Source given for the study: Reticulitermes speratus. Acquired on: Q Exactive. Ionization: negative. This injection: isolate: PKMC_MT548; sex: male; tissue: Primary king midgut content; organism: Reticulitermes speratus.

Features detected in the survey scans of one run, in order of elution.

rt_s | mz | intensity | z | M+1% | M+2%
964 | 306.9092 | 1.4e4 | - | - | -
966 | 485.8389 | 1.9e4 | - | - | -
966 | 479.2832 | 1.8e4 | - | - | -
966 | 323.9101 | 1.7e4 | - | - | -
966 | 409.8678 | 1.6e4 | - | - | -
966 | 405.8642 | 1.5e4 | - | - | -
966 | 327.9554 | 1.4e4 | - | - | -
966 | 370.9313 | 1.4e4 | - | - | -
966 | 348.9136 | 1.4e4 | - | - | -
968 | 664.4202 | 2.4e4 | - | - | -
968 | 391.8521 | 2.3e4 | - | - | -
968 | 241.9462 | 1.6e4 | - | - | -
968 | 486.7878 | 1.3e4 | - | - | -
969 | 371.8496 | 1.9e4 | - | - | -
969 | 521.8451 | 1.7e4 | - | - | -
969 | 445.8322 | 1.7e4 | - | - | -
969 | 511.8185 | 1.4e4 | - | - | -
971 | 520.3847 | 2.8e4 | - | - | -
971 | 585.8203 | 1.9e4 | - | - | -
971 | 357.0610 | 1.8e4 | - | - | -
974 | 492.8556 | 1.4e4 | - | - | -
976 | 414.9120 | 1.7e4 | - | - | -
976 | 400.9089 | 1.5e4 | - | - | -
976 | 361.9708 | 1.4e4 | - | - | -
977 | 521.7743 | 3.3e4 | - | - | -
977 | 540.8221 | 2.7e4 | - | - | -
977 | 602.7924 | 2.6e4 | - | - | -
977 | 459.8041 | 2.2e4 | - | - | -
977 | 518.8320 | 2.0e4 | - | - | -
977 | 521.8099 | 2.0e4 | - | - | -
977 | 384.8844 | 1.9e4 | - | - | -
977 | 480.9898 | 1.7e4 | - | - | -
977 | 408.8604 | 1.6e4 | - | - | -
977 | 348.8698 | 1.4e4 | - | - | -
977 | 586.8192 | 1.3e4 | - | - | -
979 | 508.8746 | 1.9e4 | - | - | -
979 | 660.7099 | 1.7e4 | - | - | -
979 | 349.9446 | 1.3e4 | - | - | -
981 | 440.7915 | 1.5e4 | - | - | -
981 | 408.8942 | 1.5e4 | - | - | -
